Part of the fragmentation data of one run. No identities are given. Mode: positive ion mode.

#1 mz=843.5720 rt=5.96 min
{"ms2": [[133.081, 0.02], [227.200, 0.05], [255.233, 0.14], [256.235, 0.03], [377.215, 0.02], [421.241, 0.02], [841.098, 0.16], [841.595, 0.21], [842.009, 0.02], [843.573, 1.00]]}

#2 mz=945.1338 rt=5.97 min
{"ms2": [[85.097, 0.02], [281.249, 0.09], [282.246, 0.03], [350.238, 0.02], [865.586, 0.06], [941.692, 0.22], [942.154, 0.23], [942.653, 0.21], [943.160, 0.08], [945.133, 1.00]]}

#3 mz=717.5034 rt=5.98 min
{"ms2": [[115.072, 0.34], [117.088, 0.60], [175.131, 0.32], [185.114, 0.50], [186.124, 1.00], [214.137, 0.33], [215.144, 0.62], [244.165, 0.54], [273.188, 0.56], [713.976, 0.64]]}

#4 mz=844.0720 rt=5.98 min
{"ms2": [[89.055, 0.03], [227.199, 0.06], [255.231, 0.07], [256.238, 0.02], [840.574, 0.04], [841.091, 0.13], [841.594, 0.25], [842.096, 0.16], [842.254, 0.03], [844.073, 1.00]]}

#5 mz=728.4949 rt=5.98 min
{"ms2": [[175.132, 0.02], [215.145, 0.02], [233.178, 0.02], [273.184, 0.02], [725.538, 0.04], [726.022, 0.05], [726.498, 0.03], [726.528, 0.04], [726.982, 0.06], [728.496, 1.00]]}

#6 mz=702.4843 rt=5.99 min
{"ms2": [[87.039, 0.68], [108.083, 0.36], [115.073, 0.41], [117.087, 0.55], [166.124, 0.36], [175.132, 0.77], [200.120, 1.00], [229.141, 0.60], [233.175, 0.48], [699.484, 0.39]]}

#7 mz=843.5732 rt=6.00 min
{"ms2": [[133.081, 0.02], [227.199, 0.06], [255.234, 0.12], [283.264, 0.03], [341.340, 0.02], [840.580, 0.02], [841.095, 0.15], [841.598, 0.21], [841.916, 0.03], [843.572, 1.00]]}

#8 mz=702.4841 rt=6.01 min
{"ms2": [[87.039, 0.91], [99.077, 0.51], [108.082, 0.47], [117.088, 0.85], [157.122, 0.42], [175.132, 0.48], [200.123, 1.00], [233.174, 0.85], [258.166, 0.48], [365.137, 0.52]]}

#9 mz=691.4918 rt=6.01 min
{"ms2": [[87.039, 0.51], [99.075, 0.32], [108.081, 0.38], [117.088, 0.71], [137.105, 0.70], [166.124, 0.40], [175.131, 0.55], [233.174, 0.57], [689.513, 1.00], [691.482, 0.45]]}

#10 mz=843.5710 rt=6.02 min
{"ms2": [[133.086, 0.02], [227.200, 0.06], [255.232, 0.14], [283.248, 0.02], [810.575, 0.02], [839.585, 0.03], [840.569, 0.02], [841.099, 0.14], [841.594, 0.16], [843.572, 1.00]]}

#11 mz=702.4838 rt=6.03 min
{"ms2": [[87.038, 0.62], [108.082, 0.40], [117.090, 0.59], [175.131, 0.35], [200.125, 1.00], [229.140, 0.65], [233.174, 0.27], [258.162, 0.30], [533.328, 0.28], [702.494, 0.37]]}

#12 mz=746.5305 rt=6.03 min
{"ms2": [[99.076, 0.39], [117.086, 0.68], [175.132, 0.66], [186.122, 0.92], [215.146, 1.00], [233.176, 0.43], [244.166, 0.68], [273.185, 0.78], [302.206, 0.58], [447.295, 0.36]]}

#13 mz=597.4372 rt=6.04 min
{"ms2": [[133.086, 0.03], [241.214, 0.05], [310.308, 0.06], [423.364, 0.04], [594.427, 0.05], [594.470, 0.03], [594.600, 0.12], [595.448, 0.05], [595.483, 0.07], [597.436, 1.00]]}

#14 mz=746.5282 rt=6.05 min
{"ms2": [[115.073, 0.41], [117.088, 0.66], [175.131, 0.49], [186.122, 1.00], [215.144, 0.85], [233.175, 0.41], [244.167, 0.91], [273.187, 0.93], [302.208, 0.58], [389.253, 0.44]]}

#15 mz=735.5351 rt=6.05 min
{"ms2": [[108.083, 0.59], [115.073, 0.31], [117.088, 0.90], [137.104, 0.55], [175.132, 1.00], [195.147, 0.28], [204.153, 0.59], [233.173, 0.80], [291.218, 0.37], [733.525, 0.28]]}

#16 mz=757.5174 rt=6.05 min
{"ms2": [[117.088, 0.03], [175.130, 0.02], [186.121, 0.02], [215.145, 0.03], [244.166, 0.02], [255.232, 0.02], [755.034, 0.04], [755.541, 0.06], [755.597, 0.07], [757.518, 1.00]]}

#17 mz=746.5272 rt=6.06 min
{"ms2": [[115.073, 0.41], [117.088, 0.75], [175.131, 0.56], [186.123, 1.00], [215.144, 0.93], [244.165, 0.84], [273.186, 0.71], [302.208, 0.51], [447.293, 0.40], [563.375, 0.40]]}

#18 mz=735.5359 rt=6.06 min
{"ms2": [[108.082, 0.75], [117.088, 0.71], [137.104, 0.52], [157.120, 0.36], [166.127, 0.32], [175.132, 1.00], [204.152, 0.44], [233.175, 1.00], [262.194, 0.46], [291.218, 0.35]]}

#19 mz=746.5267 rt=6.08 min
{"ms2": [[117.087, 0.55], [175.132, 0.48], [186.123, 1.00], [215.145, 0.92], [233.175, 0.42], [244.166, 0.73], [273.187, 0.90], [302.209, 0.46], [447.294, 0.41], [505.333, 0.38]]}

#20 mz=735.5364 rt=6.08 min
{"ms2": [[87.039, 0.26], [108.083, 0.66], [115.072, 0.39], [117.088, 0.62], [137.104, 0.53], [166.127, 0.32], [175.132, 1.00], [204.152, 0.36], [233.174, 0.75], [262.196, 0.27]]}

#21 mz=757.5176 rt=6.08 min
{"ms2": [[175.130, 0.02], [215.146, 0.01], [244.168, 0.01], [447.296, 0.02], [563.377, 0.01], [754.519, 0.01], [755.041, 0.04], [755.534, 0.06], [755.602, 0.08], [757.517, 1.00]]}

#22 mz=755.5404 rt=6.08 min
{"ms2": [[215.144, 0.26], [273.186, 0.21], [447.294, 0.31], [505.339, 0.32], [621.416, 0.41], [661.460, 0.18], [753.025, 0.19], [753.542, 0.25], [753.978, 0.18], [755.530, 1.00]]}

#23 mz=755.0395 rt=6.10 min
{"ms2": [[117.087, 0.38], [186.124, 0.60], [215.145, 0.43], [244.168, 0.51], [302.213, 0.35], [447.294, 0.37], [505.331, 0.38], [753.028, 0.49], [753.529, 0.44], [755.042, 1.00]]}

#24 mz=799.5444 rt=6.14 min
{"ms2": [[173.156, 0.03], [214.156, 0.02], [227.201, 0.14], [255.233, 0.13], [795.540, 0.02], [796.557, 0.02], [797.068, 0.26], [797.494, 0.02], [797.573, 0.23], [799.546, 1.00]]}

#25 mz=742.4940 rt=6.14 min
{"ms2": [[99.076, 0.09], [117.088, 0.13], [175.131, 0.15], [186.121, 0.14], [273.189, 0.09], [739.569, 0.19], [740.006, 0.24], [740.514, 0.15], [740.560, 0.11], [742.493, 1.00]]}

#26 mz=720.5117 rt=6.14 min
{"ms2": [[87.039, 0.10], [108.083, 0.19], [117.087, 0.30], [137.105, 0.09], [175.132, 0.22], [233.174, 0.16], [717.494, 1.00], [717.995, 0.68], [718.498, 0.51], [718.997, 0.19]]}

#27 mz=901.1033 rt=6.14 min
{"ms2": [[253.215, 0.10], [281.249, 0.12], [282.252, 0.03], [313.309, 0.02], [821.555, 0.03], [897.663, 0.23], [898.119, 0.17], [898.636, 0.21], [899.131, 0.10], [901.109, 1.00]]}

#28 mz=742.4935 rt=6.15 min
{"ms2": [[175.138, 0.07], [233.176, 0.10], [273.190, 0.07], [302.207, 0.07], [739.504, 0.12], [739.565, 0.23], [740.014, 0.10], [740.516, 0.14], [740.568, 0.15], [742.494, 1.00]]}

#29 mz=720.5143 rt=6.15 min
{"ms2": [[87.039, 0.19], [108.083, 0.33], [115.071, 0.11], [117.088, 0.39], [137.106, 0.22], [175.131, 0.30], [233.175, 0.18], [717.493, 1.00], [717.998, 0.86], [718.495, 0.52]]}

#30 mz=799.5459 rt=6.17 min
{"ms2": [[117.088, 0.03], [175.135, 0.03], [177.110, 0.03], [227.200, 0.10], [233.174, 0.03], [255.232, 0.12], [796.542, 0.03], [797.068, 0.23], [797.571, 0.17], [799.545, 1.00]]}

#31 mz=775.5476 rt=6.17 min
{"ms2": [[99.075, 0.25], [117.088, 0.30], [175.132, 0.30], [186.123, 0.30], [215.143, 0.50], [244.163, 0.32], [255.231, 1.00], [256.236, 0.24], [283.264, 0.25], [389.254, 0.26]]}

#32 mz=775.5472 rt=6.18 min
{"ms2": [[99.076, 0.28], [117.087, 0.43], [175.133, 0.49], [186.123, 0.60], [215.144, 0.73], [244.166, 0.49], [255.232, 1.00], [273.187, 0.48], [302.210, 0.43], [775.556, 0.29]]}

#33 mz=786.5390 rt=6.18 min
{"ms2": [[175.131, 0.03], [255.232, 0.10], [283.266, 0.04], [783.594, 0.18], [783.868, 0.10], [784.051, 0.04], [784.203, 0.07], [784.547, 0.08], [784.596, 0.15], [786.538, 1.00]]}

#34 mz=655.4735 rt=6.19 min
{"ms2": [[108.081, 0.09], [137.102, 0.09], [241.224, 0.05], [337.103, 0.20], [338.112, 0.22], [651.960, 0.05], [652.508, 0.14], [653.479, 0.10], [653.527, 0.24], [655.477, 1.00]]}

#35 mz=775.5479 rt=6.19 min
{"ms2": [[117.089, 0.83], [157.101, 0.50], [175.131, 0.54], [186.123, 0.77], [215.145, 0.79], [233.175, 0.52], [244.164, 1.00], [255.233, 0.46], [273.187, 0.68], [302.208, 0.60]]}

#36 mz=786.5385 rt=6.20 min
{"ms2": [[215.146, 0.02], [227.197, 0.03], [255.232, 0.05], [783.536, 0.03], [783.596, 0.09], [783.870, 0.04], [784.062, 0.04], [784.204, 0.03], [784.576, 0.06], [786.539, 1.00]]}

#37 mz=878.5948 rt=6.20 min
{"ms2": [[133.083, 0.04], [253.214, 0.09], [281.246, 0.16], [282.250, 0.04], [283.261, 0.07], [799.563, 0.02], [875.663, 0.03], [876.116, 0.19], [876.616, 0.15], [878.591, 1.00]]}

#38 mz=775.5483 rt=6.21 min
{"ms2": [[117.087, 0.56], [175.131, 0.66], [186.123, 1.00], [215.143, 0.84], [233.173, 0.48], [244.166, 0.90], [273.186, 0.74], [302.207, 0.52], [447.295, 0.43], [563.376, 0.38]]}

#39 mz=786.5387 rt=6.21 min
{"ms2": [[186.123, 0.02], [255.230, 0.03], [782.622, 0.02], [783.541, 0.03], [783.595, 0.04], [783.879, 0.03], [784.063, 0.06], [784.208, 0.03], [784.566, 0.06], [786.538, 1.00]]}

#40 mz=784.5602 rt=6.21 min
{"ms2": [[186.122, 0.33], [227.201, 0.43], [255.233, 0.30], [283.264, 0.71], [302.207, 0.40], [447.287, 0.26], [781.615, 0.64], [782.618, 0.52], [783.056, 0.36], [784.563, 1.00]]}

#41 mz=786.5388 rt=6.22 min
{"ms2": [[117.087, 0.01], [227.202, 0.02], [775.543, 0.01], [783.539, 0.04], [783.600, 0.03], [783.868, 0.02], [784.060, 0.06], [784.208, 0.02], [784.557, 0.06], [786.539, 1.00]]}

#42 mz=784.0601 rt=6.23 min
{"ms2": [[186.121, 0.21], [227.200, 0.20], [244.164, 0.34], [255.230, 0.22], [283.264, 0.37], [302.208, 0.28], [505.341, 0.22], [737.500, 0.19], [781.614, 1.00], [784.056, 0.88]]}

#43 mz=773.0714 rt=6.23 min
{"ms2": [[117.088, 0.76], [175.131, 0.70], [186.122, 0.84], [215.145, 1.00], [244.167, 0.92], [273.186, 0.74], [389.252, 0.66], [447.294, 0.73], [505.337, 0.66], [771.517, 0.62]]}

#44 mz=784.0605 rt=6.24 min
{"ms2": [[117.089, 0.35], [175.131, 0.31], [186.123, 0.24], [244.166, 0.25], [255.236, 0.26], [273.187, 0.24], [283.264, 0.36], [505.330, 0.43], [781.621, 1.00], [784.060, 0.99]]}

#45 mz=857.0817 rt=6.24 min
{"ms2": [[133.082, 0.05], [177.112, 0.04], [253.216, 0.08], [281.247, 0.32], [778.047, 0.04], [853.639, 0.27], [854.101, 0.11], [854.615, 0.18], [855.107, 0.09], [857.082, 1.00]]}

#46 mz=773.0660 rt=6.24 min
{"ms2": [[117.088, 0.61], [175.132, 0.52], [186.123, 0.94], [215.145, 0.94], [244.166, 0.69], [273.187, 0.76], [389.252, 0.54], [447.293, 0.48], [505.337, 0.49], [771.516, 1.00]]}

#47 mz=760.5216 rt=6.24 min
{"ms2": [[87.040, 0.41], [99.076, 0.39], [108.082, 0.60], [115.072, 0.40], [117.089, 0.91], [137.104, 0.64], [175.131, 0.92], [204.154, 0.39], [233.176, 1.00], [262.196, 0.39]]}

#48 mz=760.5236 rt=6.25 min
{"ms2": [[108.082, 0.58], [115.071, 0.47], [117.088, 1.00], [137.105, 0.66], [157.121, 0.35], [166.127, 0.49], [175.132, 0.91], [204.154, 0.47], [233.174, 0.90], [291.216, 0.44]]}

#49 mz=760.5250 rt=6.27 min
{"ms2": [[108.082, 0.67], [117.087, 0.76], [137.105, 0.63], [157.120, 0.40], [175.131, 1.00], [204.153, 0.42], [233.174, 0.73], [262.194, 0.28], [291.216, 0.30], [757.024, 0.28]]}

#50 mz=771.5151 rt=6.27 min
{"ms2": [[117.089, 0.29], [175.131, 0.26], [186.124, 0.33], [215.147, 0.40], [389.249, 0.31], [447.296, 0.29], [505.337, 0.25], [563.373, 0.23], [679.461, 0.23], [771.515, 1.00]]}

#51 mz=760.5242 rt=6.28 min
{"ms2": [[87.040, 0.34], [115.072, 0.36], [117.088, 1.00], [166.127, 0.49], [175.131, 0.76], [200.120, 0.34], [233.174, 0.52], [291.216, 0.40], [756.522, 0.61], [757.017, 0.41]]}

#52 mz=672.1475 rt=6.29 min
{"ms2": [[81.028, 0.38], [99.077, 0.39], [108.083, 1.00], [117.089, 0.75], [137.103, 0.35], [175.131, 0.43], [177.114, 0.40], [233.174, 0.48], [273.188, 0.41], [447.297, 0.36]]}

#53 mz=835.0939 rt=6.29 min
{"ms2": [[89.052, 0.07], [117.088, 0.18], [133.082, 0.20], [177.112, 0.12], [219.209, 0.07], [281.247, 1.00], [282.250, 0.19], [283.260, 0.15], [832.091, 0.09], [832.587, 0.16]]}

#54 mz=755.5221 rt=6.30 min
{"ms2": [[89.056, 0.03], [133.082, 0.03], [227.198, 0.12], [228.204, 0.04], [233.174, 0.03], [255.232, 0.16], [752.508, 0.02], [753.043, 0.16], [753.546, 0.17], [755.521, 1.00]]}

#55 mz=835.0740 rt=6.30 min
{"ms2": [[177.106, 0.10], [221.137, 0.07], [253.214, 0.07], [281.248, 0.48], [282.251, 0.10], [283.259, 0.08], [832.095, 0.22], [832.591, 0.18], [833.096, 0.08], [835.069, 1.00]]}

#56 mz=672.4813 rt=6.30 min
{"ms2": [[108.082, 1.00], [117.087, 0.64], [166.126, 0.26], [175.128, 0.38], [195.147, 0.57], [215.152, 0.59], [233.175, 0.49], [447.286, 0.41], [505.334, 0.27], [563.376, 0.32]]}

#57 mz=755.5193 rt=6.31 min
{"ms2": [[89.056, 0.03], [177.108, 0.02], [227.200, 0.12], [228.203, 0.04], [255.232, 0.12], [256.236, 0.02], [753.039, 0.21], [753.543, 0.22], [753.619, 0.03], [755.521, 1.00]]}

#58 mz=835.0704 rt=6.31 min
{"ms2": [[117.088, 0.04], [133.084, 0.05], [253.218, 0.07], [281.248, 0.27], [282.253, 0.03], [283.264, 0.05], [832.091, 0.12], [832.590, 0.15], [833.093, 0.09], [835.067, 1.00]]}

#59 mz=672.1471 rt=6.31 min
{"ms2": [[108.083, 0.69], [115.073, 0.33], [117.088, 1.00], [137.106, 0.36], [166.126, 0.54], [175.133, 0.54], [195.801, 0.33], [215.150, 0.45], [233.172, 0.38], [447.296, 0.27]]}

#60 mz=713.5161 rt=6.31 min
{"ms2": [[227.197, 0.04], [411.362, 0.03], [567.464, 0.06], [694.627, 0.03], [710.465, 0.03], [710.585, 0.04], [711.496, 0.29], [711.572, 0.89], [711.996, 0.35], [713.517, 1.00]]}

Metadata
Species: Homo sapiens
Mass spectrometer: maXis
This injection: clinical group: healthy; material: skin
Title: DrugMetabolism
Tags: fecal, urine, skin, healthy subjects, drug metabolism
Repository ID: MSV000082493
